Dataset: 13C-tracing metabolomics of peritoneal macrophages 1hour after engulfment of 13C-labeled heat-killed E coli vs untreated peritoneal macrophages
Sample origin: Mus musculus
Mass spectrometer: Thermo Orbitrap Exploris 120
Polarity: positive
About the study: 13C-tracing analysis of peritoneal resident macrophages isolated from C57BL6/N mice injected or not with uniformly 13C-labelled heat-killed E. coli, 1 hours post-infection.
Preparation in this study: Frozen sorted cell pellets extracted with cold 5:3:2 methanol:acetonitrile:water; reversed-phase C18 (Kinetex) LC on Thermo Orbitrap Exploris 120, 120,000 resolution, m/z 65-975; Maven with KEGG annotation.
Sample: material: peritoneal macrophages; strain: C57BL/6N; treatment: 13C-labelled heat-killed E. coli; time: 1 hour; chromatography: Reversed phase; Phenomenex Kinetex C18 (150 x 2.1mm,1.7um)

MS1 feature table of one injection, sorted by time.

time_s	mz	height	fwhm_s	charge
37	118.086	1.1e6	1	-
37	120.066	9.3e5	2	-
37	214.006	7.8e5	1	1
37	271.965	4.3e5	1	-
37	87.044	2.4e5	1	-
37	176.103	2.2e5	1	-
37	257.074	1.9e5	2	-
37	132.066	1.8e5	2	-
37	224.886	1.8e5	2	-
37	207.998	1.7e5	1	-
37	249.983	1.7e5	1	-
37	195.034	1.6e5	1	-
37	198.085	1.4e5	1	-
37	197.041	1.3e5	1	-
37	319.949	1.2e5	1	-
37	124.079	1.2e5	2	-
37	88.039	1.2e5	2	-
37	103.039	6.2e4	1	-
37	114.066	1.1e6	1	-
37	151.071	6.4e5	2	1
37	153.077	6.0e5	2	-
37	180.904	5.3e5	2	-
37	205.068	4.3e5	1	-
37	170.042	4.0e5	2	-
37	289.945	3.8e5	2	-
37	311.983	3.6e5	1	-
37	102.055	2.9e5	2	-
37	333.965	2.4e5	1	-
37	119.086	2.3e5	2	-
37	297.968	2.2e5	1	-
37	290.001	2.0e5	1	-
37	260.172	1.8e5	2	-
37	177.087	1.7e5	2	-
37	342.847	1.1e5	2	-
37	135.067	8.5e4	1	-
37	128.018	8.0e4	1	-
37	199.069	7.6e4	1	-
37	262.103	6.8e4	1	-
37	305.919	6.4e4	1	-
37	730.238	6.2e4	1	-
37	427.095	5.9e4	1	-
37	262.907	1.0e6	1	-
37	84.081	9.4e5	2	-
37	326.108	5.2e5	2	-
37	235.092	3.5e5	2	-
37	323.011	3.2e5	1	-
37	240.644	3.1e5	1	-
37	568.185	2.7e5	1	-
37	382.866	2.5e5	4	-
37	87.081	2.3e5	2	-
37	546.203	2.2e5	1	-
37	290.087	2.2e5	1	-
37	158.922	2.1e5	2	-
37	365.105	1.9e5	2	-
37	284.889	1.9e5	1	-
37	278.881	1.8e5	2	-
37	320.866	1.6e5	2	-
37	101.096	1.4e5	2	-
37	346.041	1.4e5	1	-
37	192.987	1.3e5	2	-
37	249.072	1.0e5	3	-
37	221.113	9.8e4	2	-
37	113.000	9.6e4	4	-
37	240.095	8.7e4	1	-
37	227.064	7.6e4	1	-
37	133.080	5.0e5	1	1
37	125.037	4.8e5	1	-
37	161.092	4.2e5	2	-
37	324.059	3.1e5	2	-
37	332.095	2.0e5	2	-
37	240.925	1.7e5	6	-
37	276.119	1.5e5	2	-
37	317.056	8.5e4	4	-
37	216.014	6.4e4	1	-
38	130.602	8.2e5	1	-
38	347.025	6.9e5	1	-
38	664.117	4.7e5	1	-
38	217.082	2.9e5	1	-
38	406.132	2.6e5	1	-
38	191.103	2.4e5	1	-
38	249.108	2.1e5	1	-
38	310.113	2.0e5	1	-
38	263.087	1.8e5	1	-
38	205.082	1.2e5	1	-
38	274.092	6.3e4	2	-
38	325.043	9.0e5	1	-
38	260.197	7.6e5	1	-
38	147.594	7.5e5	1	-
38	230.096	6.8e5	1	1
38	413.746	5.8e5	1	-
38	338.182	5.1e5	1	-
38	177.039	4.2e5	1	-
38	144.605	4.0e5	1	-
38	227.124	3.7e5	1	-
38	436.242	3.6e5	1	-
38	188.107	3.1e5	1	-
38	247.042	3.0e5	1	-
38	413.244	3.0e5	1	-
38	274.187	3.0e5	1	-
38	386.047	2.4e5	2	-
38	473.266	2.3e5	1	-
38	412.743	2.1e5	1	-
38	337.683	1.8e5	1	-
38	217.118	1.8e5	1	-
38	435.741	1.7e5	1	-
38	173.092	1.6e5	1	-
38	179.048	1.5e5	1	-
38	244.129	1.2e5	1	-
38	244.166	1.1e5	1	-
38	201.087	1.1e5	1	-
38	221.003	1.1e5	1	-
38	144.102	7.0e4	2	-
38	405.238	5.7e4	16	-
38	123.055	1.3e6	1	1
38	260.160	1.3e6	1	-
38	246.145	1.2e6	1	-
38	133.105	1.1e6	1	-
38	175.108	1.0e6	1	-
38	223.108	9.9e5	1	-
38	137.046	9.7e5	1	-
38	247.129	8.1e5	1	-
38	241.155	8.1e5	1	-
38	169.036	7.8e5	1	-
38	146.118	7.7e5	2	-
38	205.118	7.6e5	1	-
38	233.113	7.6e5	1	-
38	229.155	7.4e5	1	-
38	310.140	7.3e5	1	-
38	139.050	6.9e5	1	-
38	294.181	6.8e5	1	-
38	194.117	6.5e5	1	-
38	173.078	6.4e5	2	-
38	322.187	5.9e5	1	-
38	269.161	5.5e5	1	-
38	187.108	5.2e5	1	-
38	156.138	5.1e5	1	-
38	72.081	4.7e5	1	-
38	261.058	4.7e5	1	-
38	246.091	4.6e5	2	-
38	120.081	4.6e5	1	-
38	175.119	4.5e5	1	-
38	237.123	4.5e5	1	-
38	217.155	4.4e5	1	-
38	291.070	4.4e5	1	-
38	231.170	3.8e5	2	-
38	108.081	3.7e5	1	-
38	171.149	3.6e5	9	-
38	155.075	3.4e5	1	-
38	198.087	3.4e5	1	-
38	405.209	3.4e5	1	-
38	349.054	3.3e5	1	-
38	197.150	3.3e5	1	-
38	232.129	3.2e5	1	-
38	232.154	3.1e5	1	-
38	215.139	3.0e5	1	-
38	352.055	3.0e5	1	-
38	212.043	2.8e5	6	-
38	267.134	2.7e5	1	-
38	170.081	2.4e5	1	-
38	383.712	2.4e5	1	-
38	369.082	2.3e5	1	-
38	112.051	2.3e5	1	-
38	310.176	2.3e5	1	-
38	159.028	2.2e5	1	-
38	235.111	1.8e5	1	-
38	295.165	1.7e5	1	-
38	195.123	1.7e5	2	-
38	794.580	1.6e5	1	-
38	692.370	1.5e5	1	-
38	306.159	1.4e5	1	-
38	295.129	1.3e5	1	-
38	255.131	1.3e5	1	-
38	276.155	1.3e5	1	-
38	450.032	1.1e5	1	-
38	192.032	8.3e4	1	-
38	319.140	8.2e4	1	-
38	120.092	7.9e4	1	-
38	371.036	6.9e4	1	-
38	136.062	6.9e4	2	-
39	217.105	7.4e5	2	-
39	261.131	6.8e5	2	-
39	172.977	3.8e5	2	-
39	148.043	3.6e5	1	-
39	260.106	2.8e5	1	-
39	231.084	2.6e5	1	-
39	275.110	2.3e5	2	-
39	239.149	1.8e5	2	-
39	205.097	1.3e5	3	-
39	158.096	1.1e5	3	-
39	269.138	1.0e5	66	-
39	116.995	9.4e4	5	-
39	114.055	8.9e4	3	-
39	100.989	8.5e4	5	-
39	238.928	6.4e4	2	-
39	140.011	1.9e5	4	-
39	82.945	6.7e4	2	-
39	263.142	1.4e5	3	-
39	188.071	1.1e5	2	-
40	381.986	2.2e5	5	-
40	389.973	1.9e5	5	-
40	269.095	1.9e5	3	-
40	344.014	1.8e5	7	-
40	302.020	1.1e5	7	-
40	383.965	7.4e4	5	-
40	243.026	7.3e4	5	-
40	222.889	5.8e4	2	-
40	357.008	5.7e4	4	-
40	180.102	5.7e4	3	-
40	367.991	7.2e5	6	1
40	355.011	1.0e5	4	-
40	350.015	9.2e4	3	-
40	403.968	8.1e4	4	-
40	324.002	7.0e4	6	-
40	90.526	8.9e5	3	-
40	443.986	3.9e5	6	1
40	465.968	3.0e5	5	1
40	560.079	1.6e5	6	1
40	74.060	1.3e5	8	-
40	487.950	1.1e5	5	-
40	283.175	7.3e4	2	-
40	585.928	7.2e4	4	-
40	100.076	2.6e5	63	-
40	174.957	1.0e5	6	-
40	448.291	1.0e5	11	-
40	383.983	6.9e4	4	-
41	99.512	4.4e5	3	-
41	130.159	1.2e5	5	-
41	251.889	6.3e4	5	-
41	110.522	5.6e4	2	-
41	275.935	9.1e4	5	-
41	351.013	6.4e4	6	-
41	349.018	1.6e5	8	-
41	149.940	1.3e5	8	-
41	131.930	1.2e5	8	-
41	88.076	6.1e4	24	-
42	195.968	2.6e5	8	-
42	218.984	2.3e5	6	-
42	229.907	1.8e5	5	-
42	231.904	5.7e4	4	-
42	236.957	1.5e5	7	-
42	203.007	9.1e4	6	-
42	110.522	8.2e4	1	-
42	208.982	1.4e5	7	1
42	172.956	7.4e5	6	1
42	211.941	2.3e5	9	-
42	337.062	8.6e4	6	-
43	84.045	2.9e5	20	-
43	187.000	2.5e5	9	-
43	126.987	1.4e5	6	-
43	177.958	1.2e5	7	-
43	331.054	5.6e4	7	-
43	182.985	6.1e5	2	-
43	234.957	3.6e5	6	-
43	291.907	2.0e5	6	-
43	90.008	8.9e4	3	-
43	193.930	4.4e5	7	-
43	110.522	1.1e5	1	-
43	123.055	1.1e6	8	1
43	125.986	2.5e5	6	-
43	134.039	1.0e5	6	-
43	224.948	9.5e4	9	-
44	97.534	8.5e4	5	-
44	140.996	7.3e4	11	-
44	169.006	6.9e4	3	-
44	102.034	9.0e5	10	-
44	119.001	9.1e4	6	-
44	186.993	6.9e4	13	-
44	127.979	2.5e5	5	-
44	105.520	2.0e5	6	-
44	110.522	1.7e5	2	-
44	145.990	1.5e5	5	-
44	168.983	1.1e5	6	-
44	486.961	8.0e4	10	-
44	337.015	6.3e4	13	-
45	347.018	1.0e5	4	-
45	166.026	6.5e4	5	-
45	174.012	1.0e5	10	-
45	202.078	1.1e6	22	-
45	175.031	8.4e4	5	-
45	371.020	6.8e4	10	-
46	343.212	4.1e5	89	-
46	169.036	5.6e4	3	-
47	137.988	8.8e4	22	-
47	175.108	6.6e4	3	-
47	155.075	7.0e4	2	-
47	133.032	6.1e4	2	-
48	150.058	5.1e5	2	1
48	137.046	1.8e5	3	-
48	91.028	1.8e5	11	-
48	166.053	7.5e4	3	-
48	159.028	7.3e4	2	-
48	413.746	6.2e4	2	-
48	147.594	1.0e5	2	-
48	153.041	6.9e4	2	-
48	248.149	5.8e4	2	-
49	268.104	3.1e5	2	1
49	219.134	1.8e5	4	1
49	182.029	7.5e4	11	-
49	191.111	7.1e4	3	-
49	182.081	5.5e5	6	1
49	165.055	9.1e4	6	-
49	260.161	6.5e4	6	-
49	233.150	7.4e4	8	-
50	126.972	1.3e5	15	-
50	128.951	6.7e4	56	-
50	190.988	2.5e5	14	-
50	142.966	9.9e4	14	-
51	214.004	9.4e4	17	-
51	86.097	5.6e5	10	-
51	173.980	7.7e4	13	-
51	138.122	4.6e5	11	-
52	170.982	1.0e5	15	-
52	136.115	5.7e4	10	-
56	100.510	6.5e5	15	-
56	168.013	6.6e4	12	-
57	90.009	1.8e5	14	-
58	261.144	1.1e5	6	-
58	374.707	5.9e4	2	-
59	82.537	1.2e6	19	-
59	383.712	8.0e4	2	-
59	81.521	1.2e6	19	-
60	203.139	1.5e5	7	-
60	113.964	1.3e6	21	-
60	189.123	1.8e5	8	-
60	513.262	6.9e4	5	-
60	218.139	6.6e4	5	-
61	102.034	8.5e5	14	-
61	97.515	4.9e5	19	-
61	322.107	9.7e4	6	-
61	108.518	8.3e4	59	-
61	173.078	7.2e4	10	-
61	83.038	1.1e5	4	-
62	90.009	1.9e5	12	-
62	98.510	7.6e4	5	-
63	100.510	6.5e5	8	-
64	97.515	5.0e5	5	1
64	82.537	1.2e6	6	-
64	81.521	1.2e6	4	-
65	253.118	2.3e5	8	-
65	91.028	2.1e5	43	-
66	113.964	1.2e6	7	-
66	102.034	8.1e5	11	-
66	202.078	1.0e6	2	-
67	154.967	5.6e4	63	-
67	143.040	1.0e5	53	-
67	81.521	1.2e6	4	-
69	82.537	1.2e6	1	-
69	73.532	1.7e5	48	-
69	83.536	1.5e5	59	-
69	182.985	1.2e6	28	-
69	202.078	1.1e6	5	-
70	217.155	6.3e4	12	-
70	166.086	7.9e5	11	-
71	81.521	1.2e6	8	-
71	110.542	1.2e5	61	-
71	101.509	1.0e5	56	-
72	100.014	1.1e5	61	-
72	282.910	8.8e4	52	-
73	130.967	2.3e5	42	-
73	113.964	1.2e6	3	-
73	207.985	5.6e4	52	-
74	159.965	8.2e4	43	1
74	171.993	3.5e5	45	-
74	119.086	3.0e5	63	-
76	87.081	2.4e5	37	-
77	92.522	7.5e4	52	-
77	99.531	5.6e5	66	-
77	148.977	2.6e5	42	-
77	83.038	1.3e5	4	-
77	139.982	5.9e4	30	-
77	128.904	8.0e4	59	-
79	113.964	1.2e6	2	-
79	156.966	1.5e5	42	-
79	100.510	6.5e5	13	-
80	344.215	8.5e4	67	-
80	81.521	1.2e6	3	-
80	175.116	1.4e5	19	-
80	148.019	7.3e4	56	-
80	166.086	1.1e6	12	1
80	158.003	5.2e5	60	-
80	143.997	1.7e5	65	-
80	120.024	6.0e4	55	-
80	71.029	8.4e4	11	-
81	128.019	6.7e4	57	-
81	150.014	9.9e4	55	-
81	112.528	6.4e4	42	-
81	120.081	1.3e5	20	-
81	113.964	1.2e6	6	-
82	87.004	4.9e5	54	-
82	81.521	1.1e6	2	-
82	101.096	1.6e5	51	-
83	79.018	9.1e5	56	-
83	70.013	5.8e5	54	-
83	176.013	1.5e5	56	-
83	223.064	1.2e5	49	-
83	236.939	1.2e5	38	-
84	130.008	9.1e4	60	-
84	88.023	1.6e5	56	-
84	83.038	1.1e5	5	-
84	81.521	1.1e6	2	-
